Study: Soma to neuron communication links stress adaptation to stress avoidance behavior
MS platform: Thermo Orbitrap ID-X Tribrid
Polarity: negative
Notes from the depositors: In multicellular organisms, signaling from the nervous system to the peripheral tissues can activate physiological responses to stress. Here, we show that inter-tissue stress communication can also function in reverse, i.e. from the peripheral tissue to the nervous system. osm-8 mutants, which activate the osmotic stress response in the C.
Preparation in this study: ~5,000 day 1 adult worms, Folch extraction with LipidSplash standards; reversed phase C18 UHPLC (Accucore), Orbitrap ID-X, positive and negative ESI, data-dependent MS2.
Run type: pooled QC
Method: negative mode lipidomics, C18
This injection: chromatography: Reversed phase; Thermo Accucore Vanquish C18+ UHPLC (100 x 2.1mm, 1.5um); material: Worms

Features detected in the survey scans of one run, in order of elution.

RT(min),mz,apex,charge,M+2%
2.22,369.2278,4.6e4,-,-
2.22,445.0659,4.5e4,-,-
2.22,353.1519,4.4e4,-,-
2.22,427.0551,4.4e4,-,-
2.24,372.2752,1.3e5,-,-
2.24,257.2120,9.5e4,-,-
2.24,516.1572,5.1e4,-,-
2.24,441.2492,4.4e4,-,-
2.27,750.3981,5.0e4,-,-
2.27,415.3061,4.3e4,-,-
2.29,378.2646,2.6e5,1,-
2.29,700.3825,4.6e4,-,-
2.32,285.2434,1.7e5,1,-
2.32,292.0899,7.2e4,-,-
2.34,361.1324,2.8e5,-,-
2.37,367.0886,3.1e5,1,14
2.37,764.4136,7.4e4,-,-
2.37,433.3166,5.8e4,-,-
2.37,740.4141,5.2e4,-,-
2.37,383.1379,5.1e4,-,-
2.37,387.2748,4.9e4,-,-
2.39,250.1447,9.1e4,-,-
2.42,295.2277,2.7e5,-,-
2.42,489.2688,1.5e5,1,-
2.42,596.3340,1.2e5,-,-
2.42,433.0659,1.1e5,-,-
2.42,575.1081,9.2e4,-,-
2.42,443.3011,4.4e4,-,-
2.44,558.2810,1.6e5,-,-
2.44,365.1814,4.8e4,-,-
2.44,732.4082,4.4e4,-,-
2.47,385.1500,6.0e4,-,-
2.47,405.1855,4.3e4,-,-
2.50,660.3488,9.8e4,-,-
2.50,349.1864,5.6e4,-,-
2.50,504.3090,4.5e4,-,-
2.52,532.3041,1.7e5,-,-
2.52,565.0674,1.7e5,-,-
2.52,377.1637,7.7e4,-,-
2.52,561.2550,4.6e4,-,-
2.52,491.2130,4.4e4,-,-
2.57,339.1996,1.1e5,-,-
2.57,296.2310,6.9e4,-,-
2.60,506.2883,1.7e5,-,-
2.60,430.3534,1.1e5,-,-
2.60,323.2590,9.4e4,-,-
2.60,281.2121,7.3e4,-,-
2.60,620.3560,6.1e4,-,-
2.60,690.3976,5.0e4,-,-
2.62,502.0743,6.0e4,-,-
2.65,273.1858,2.6e5,1,-
2.65,676.3823,7.8e4,-,-
2.67,271.2277,3.8e5,1,-
2.72,504.2726,2.6e5,1,-
2.72,282.2438,2.1e5,1,-
2.72,318.2203,1.2e5,-,-
2.75,328.2492,1.8e5,-,-
2.75,300.2541,6.1e4,-,-
2.75,758.4241,4.6e4,-,-
2.75,529.3015,4.6e4,-,-
2.77,501.0741,1.8e5,-,-
2.77,301.1598,1.1e5,-,-
2.77,546.2810,1.1e5,-,-
2.77,720.4088,8.5e4,-,-
2.77,403.1606,6.5e4,-,-
2.77,503.0713,5.7e4,-,-
2.77,383.2223,5.7e4,-,-
2.77,702.3982,5.2e4,-,-
2.77,381.2630,5.0e4,-,-
2.77,360.2751,4.8e4,-,-
2.77,301.0928,4.7e4,-,-
2.77,411.2748,4.3e4,-,-
2.80,372.2752,1.3e5,-,-
2.80,443.1919,5.2e4,-,-
2.80,324.2543,5.0e4,-,-
2.80,549.2550,5.0e4,-,-
2.80,569.3200,4.6e4,-,-
2.80,575.3436,4.5e4,-,-
2.83,312.2542,2.0e5,1,-
2.83,433.1711,4.7e4,-,-
2.85,536.2990,4.0e5,1,-
2.85,473.2750,8.0e4,-,-
2.85,515.1261,7.4e4,-,-
2.85,361.1325,5.9e4,-,-
2.85,515.2495,5.3e4,-,-
2.88,648.3489,1.7e5,-,-
2.88,441.2924,8.4e4,-,-
2.88,599.2199,8.1e4,-,-
2.88,567.1548,8.0e4,-,-
2.88,591.3019,6.2e4,-,-
2.88,552.3304,6.0e4,-,-
2.88,573.2913,4.5e4,-,-
2.90,487.2550,2.1e5,1,-
2.90,397.1356,1.9e5,-,-
2.90,598.2919,8.7e4,-,-
2.90,258.1062,6.0e4,-,-
2.90,379.1250,5.5e4,-,-
2.90,517.2287,5.3e4,-,-
2.90,448.2268,5.2e4,-,-
2.90,441.2489,5.1e4,-,-
2.90,389.1448,4.7e4,-,-
2.93,330.2648,3.2e5,-,-
2.93,301.1774,9.6e4,-,-
2.93,487.2180,6.0e4,-,-
2.93,443.2473,5.9e4,-,-
2.95,264.1603,3.2e5,1,-
2.95,337.1426,1.9e5,-,-
2.95,423.2025,1.9e5,-,-
2.95,603.3390,1.2e5,1,-
2.95,339.1394,9.5e4,-,-
2.95,490.2934,8.8e4,-,-
2.95,752.4349,6.6e4,-,-
2.95,520.3852,6.4e4,-,-
2.95,599.4170,5.4e4,-,-
2.95,415.1604,5.4e4,-,-
2.98,458.8537,3.0e5,-,-
2.98,456.8561,2.7e5,-,-
2.98,634.3720,1.9e5,-,-
2.98,460.8510,1.5e5,-,-
2.98,454.8583,1.0e5,-,-
2.98,515.3224,6.5e4,-,-
2.98,320.2593,6.4e4,-,-
2.98,300.1531,5.9e4,-,-
2.98,529.2651,5.2e4,-,-
2.98,457.1023,4.5e4,-,-
3.00,597.2887,1.9e5,-,-
3.00,389.3268,1.7e5,-,-
3.00,549.2550,4.9e4,-,-
3.05,365.2119,2.5e5,1,-
3.05,364.2044,6.6e4,-,-
3.05,543.3426,5.5e4,-,-
3.08,492.2727,1.5e5,-,-
3.08,530.2883,7.4e4,-,-
3.08,665.3868,4.5e4,-,-
3.08,288.2924,4.3e4,-,-
3.10,665.0609,9.9e4,-,-
3.13,554.3460,3.8e5,1,-
3.13,381.3005,4.5e4,-,-
3.16,734.4244,1.6e5,1,-
3.16,350.2464,9.3e4,-,-
3.16,359.1531,4.2e4,-,-
3.18,367.0886,2.4e5,1,-
3.18,365.1639,1.7e5,-,-
3.18,377.1638,1.2e5,-,-
3.18,413.0941,6.3e4,-,-
3.18,296.2593,5.8e4,-,-
3.21,560.2967,3.4e5,1,-
3.21,377.2653,1.2e5,-,-
3.21,573.3300,1.1e5,-,-
3.21,292.0249,5.5e4,-,-
3.21,406.2958,5.4e4,-,-
3.21,316.1481,5.3e4,-,-
3.21,642.2998,4.9e4,-,-
3.21,371.1342,4.5e4,-,-
3.21,553.4105,4.4e4,-,-
3.21,499.3272,4.2e4,-,-
3.23,1006.6839,2.1e5,1,-
3.23,999.6408,9.8e4,-,-
3.23,563.2711,9.1e4,-,-
3.23,359.1344,8.9e4,-,-
3.23,460.3274,8.3e4,-,-
3.23,492.3092,8.1e4,-,-
3.23,447.2597,7.4e4,-,-
3.23,297.1706,7.3e4,-,-
3.23,332.1431,7.2e4,-,-
3.23,531.2444,5.1e4,-,-
3.23,543.2807,4.5e4,-,-
3.23,345.1187,4.5e4,-,-
3.23,503.2128,4.5e4,-,-
3.26,662.3646,1.1e5,-,-
3.26,506.3246,9.0e4,-,-
3.26,666.3986,8.3e4,-,-
3.26,566.3460,7.3e4,-,-
3.26,485.3116,5.0e4,-,-
3.26,273.1706,5.0e4,-,-
3.26,448.2266,4.3e4,-,-
3.26,471.2959,4.2e4,-,-
3.28,381.1406,2.9e5,1,-
3.28,1115.7964,1.8e5,-,-
3.28,573.3897,1.8e5,-,-
3.28,313.2746,1.8e5,-,-
3.28,411.2747,1.4e5,-,-
3.28,513.3689,1.3e5,-,-
3.28,533.2966,8.4e4,-,-
3.28,590.3800,8.2e4,-,-
3.28,443.3010,8.2e4,-,-
3.28,390.2858,7.4e4,-,-
3.28,545.2600,6.2e4,-,-
3.28,575.3071,6.2e4,-,-
3.28,559.2760,6.0e4,-,-
3.28,473.2742,5.9e4,-,-
3.28,499.2545,5.6e4,-,-
3.28,563.3610,5.5e4,-,-
3.28,573.2913,5.4e4,-,-
3.28,281.1030,4.9e4,-,-
3.28,561.3285,4.8e4,-,-
3.28,373.2592,4.8e4,-,-
3.28,288.2923,4.7e4,-,-
3.28,434.2111,4.4e4,-,-
3.28,529.3015,4.2e4,-,-
3.31,669.4082,2.8e5,1,-
3.31,485.2388,6.2e4,-,-
3.31,391.2333,5.5e4,-,-
3.31,416.2367,5.1e4,-,-
3.31,563.3069,5.0e4,-,-
3.33,310.2386,3.3e5,-,-
3.33,402.2859,1.8e5,-,-
3.33,342.2646,1.2e5,-,-
3.33,524.2990,1.1e5,-,-
3.33,301.0926,5.1e4,-,-
3.33,690.3981,4.9e4,-,-
3.33,766.4499,4.5e4,-,-
3.36,447.0636,1.7e5,-,-
3.36,682.3928,1.1e5,-,-
3.38,344.2802,1.7e5,-,-
3.38,746.4243,4.6e4,-,-
3.41,678.3980,2.9e5,1,-
3.41,263.2014,1.5e5,-,-
3.41,585.3299,7.8e4,-,-
3.41,760.4400,6.3e4,-,-
3.41,638.3669,6.3e4,-,-
3.41,696.4088,5.8e4,-,-
3.41,300.1531,4.7e4,-,-
3.43,560.2966,1.6e5,-,-
3.43,459.2960,5.3e4,-,-
3.43,477.1973,4.2e4,-,-
3.46,461.3116,1.2e5,-,-
3.46,693.0920,1.0e5,-,-
3.46,481.3895,5.4e4,-,-
3.46,716.4138,4.9e4,-,-
3.48,382.2960,3.8e5,1,-
3.48,285.2435,1.6e5,-,-
3.48,664.3827,1.5e5,-,-
3.48,527.3950,6.5e4,-,-
3.48,451.2829,5.8e4,-,-
3.48,441.2849,5.7e4,-,-
3.48,535.3121,5.0e4,-,-
3.51,561.3345,1.9e5,-,-
3.51,575.0930,1.6e5,1,-
3.51,319.2277,1.5e5,-,-
3.51,621.3583,1.2e5,-,-
3.51,387.2749,1.1e5,-,-
3.51,774.4556,9.3e4,-,-
3.51,569.1371,6.1e4,-,-
3.51,523.3271,5.1e4,-,-
3.51,310.2023,5.0e4,-,-
3.51,962.5582,4.7e4,-,-
3.54,327.2539,2.8e5,1,-
3.54,313.2383,2.1e5,-,-
3.54,606.3776,2.0e5,-,-
3.54,513.1285,1.9e5,-,-
3.54,355.2850,1.8e5,-,-
3.54,507.3323,1.3e5,-,-
3.54,329.2333,1.1e5,-,-
3.54,960.5438,1.1e5,-,-
3.54,846.4763,1.0e5,-,-
3.54,439.3426,1.0e5,-,-
3.54,576.3301,8.6e4,-,-
3.54,369.2279,7.7e4,-,-
3.54,724.4400,6.9e4,-,-
3.54,429.2854,6.9e4,-,-
3.54,511.3637,6.6e4,-,-
3.54,583.4214,6.5e4,-,-
3.56,487.3274,1.9e5,-,-
3.56,283.2278,1.7e5,-,-
3.56,367.2850,1.6e5,-,-
3.56,301.2013,1.6e5,-,-
3.56,497.3844,1.3e5,-,-
3.56,509.3845,1.2e5,-,-
3.56,511.4002,1.2e5,-,-
3.56,515.2858,9.6e4,-,-
3.56,439.3062,8.1e4,-,-
3.56,731.4334,8.0e4,-,-
3.56,575.3440,8.0e4,-,-
3.56,256.1998,7.8e4,-,-
3.56,485.3479,7.6e4,-,-
3.56,437.2390,7.2e4,-,-
3.56,311.1134,6.5e4,-,-
3.56,569.4055,6.4e4,-,-
3.56,312.2625,6.2e4,-,-
3.59,451.2005,3.4e5,-,-
3.59,391.1795,3.3e5,-,-
3.59,372.2754,2.7e5,-,-
3.59,693.4037,2.0e5,-,-
3.59,383.2800,2.0e5,-,-
3.59,465.2231,1.7e5,-,-
3.59,361.1325,1.3e5,-,-
3.59,395.3164,1.3e5,-,-
3.59,660.3878,1.2e5,-,-
3.59,455.3376,1.2e5,-,-
3.59,481.3531,8.8e4,-,-
3.59,537.4156,8.3e4,-,-
3.59,531.3170,8.1e4,-,-
3.59,497.3479,8.0e4,-,-
3.59,369.1553,7.9e4,-,-
3.59,485.3846,7.7e4,-,-
3.59,443.3375,7.7e4,-,-
3.59,950.5373,7.4e4,1,-
3.59,457.3168,7.1e4,-,-
3.59,453.2337,5.2e4,-,-
3.61,530.1974,2.6e5,-,-
3.61,648.3879,2.5e5,-,-
3.61,425.3269,2.2e5,1,-
3.61,453.3582,1.9e5,-,-
3.61,413.3269,1.7e5,-,-
3.61,706.4296,1.6e5,1,-
3.61,341.2330,1.6e5,-,-
3.61,704.4138,1.6e5,-,-
3.61,553.4107,1.6e5,-,-
3.61,427.3426,1.4e5,-,-
3.61,343.2487,1.1e5,-,-
3.61,355.2487,1.1e5,-,-
3.61,277.1808,1.1e5,-,-
3.61,467.3376,1.0e5,-,-
3.61,946.5283,9.6e4,-,-
3.61,493.3896,9.1e4,-,-
3.61,547.2759,9.0e4,-,-
3.61,555.3900,8.1e4,-,-
3.61,285.9998,8.1e4,-,-
3.61,425.2906,7.9e4,-,-
3.61,830.4816,7.6e4,-,-
3.61,595.4577,7.1e4,-,-
3.61,952.5540,6.8e4,-,-
3.61,334.1589,6.7e4,-,-
3.61,396.3198,6.7e4,-,-
3.61,483.3323,6.6e4,-,-
3.61,481.2288,6.2e4,-,-
3.61,441.2124,6.1e4,-,-
3.61,397.2226,6.1e4,-,-
3.61,639.4475,5.3e4,-,-
3.64,937.5138,4.1e5,-,-
3.64,311.2590,2.5e5,-,-
3.64,409.3320,1.9e5,-,-
3.64,397.3320,1.8e5,-,-
3.64,383.3163,1.6e5,-,-
3.64,548.2966,1.5e5,-,-
3.64,550.3146,1.5e5,-,-
3.64,469.3895,1.4e5,-,-
3.64,525.3795,1.4e5,-,-
3.64,602.3461,1.3e5,-,-
3.64,441.3219,1.2e5,-,-
3.64,397.2956,1.2e5,-,-
3.64,483.3688,1.2e5,-,-
3.64,339.2537,1.1e5,-,-
3.64,369.2644,1.1e5,-,-
3.64,411.3112,1.1e5,-,-
3.64,652.3827,1.0e5,-,-
3.64,499.3637,1.0e5,-,-
3.64,381.3008,9.9e4,-,-
3.64,641.0902,9.9e4,-,-
3.64,385.2956,9.7e4,-,-
3.64,944.5489,9.1e4,-,-
3.64,666.3982,8.8e4,-,-
3.64,456.3776,8.8e4,-,-
3.64,469.3167,8.3e4,-,-
3.64,581.4421,8.3e4,-,-
3.64,620.3566,8.2e4,-,-
3.64,961.5473,7.9e4,-,-
3.64,495.3688,7.7e4,-,-
3.64,453.3947,6.7e4,-,-
3.64,409.2955,6.5e4,-,-
3.64,924.5228,6.5e4,-,-
3.64,625.4684,6.3e4,-,-
3.66,411.3477,3.6e5,-,-
3.66,467.3739,2.3e5,1,-
3.66,353.3058,1.8e5,-,-
3.66,730.4294,1.7e5,-,-
3.66,525.4159,1.7e5,-,-
3.66,748.4400,1.7e5,-,-
3.66,371.2799,1.1e5,-,-
3.66,474.2862,1.1e5,-,-
3.66,357.2643,1.0e5,-,-
3.66,948.5215,9.9e4,-,-
3.66,551.4315,9.4e4,-,-
3.66,565.4473,9.1e4,-,-
3.66,942.5335,6.6e4,-,-
3.66,613.4319,5.6e4,-,-
3.66,479.3740,5.1e4,-,-
3.69,369.3007,3.2e5,-,-
3.69,564.3441,2.5e5,-,-
3.69,340.2934,2.0e5,-,-
3.69,437.3633,1.4e5,-,-
3.69,604.3611,1.1e5,-,-
3.69,441.3583,9.8e4,-,-
3.69,399.3113,7.8e4,-,-
3.69,483.4052,7.8e4,-,-
3.69,541.4108,7.0e4,-,-
3.69,908.5288,5.6e4,-,-
3.69,564.3302,5.5e4,-,-
3.71,405.2221,2.9e5,-,-
3.71,462.2988,2.1e5,-,-
3.71,738.4558,2.0e5,-,-
3.71,455.3739,2.0e5,-,-
3.71,720.4453,1.8e5,-,-
3.71,433.1719,1.1e5,-,-
3.71,481.3896,1.1e5,-,-
3.71,341.3058,8.9e4,-,-
3.71,299.2226,8.6e4,-,-
3.71,583.4578,8.0e4,-,-
3.71,471.3687,6.8e4,-,-
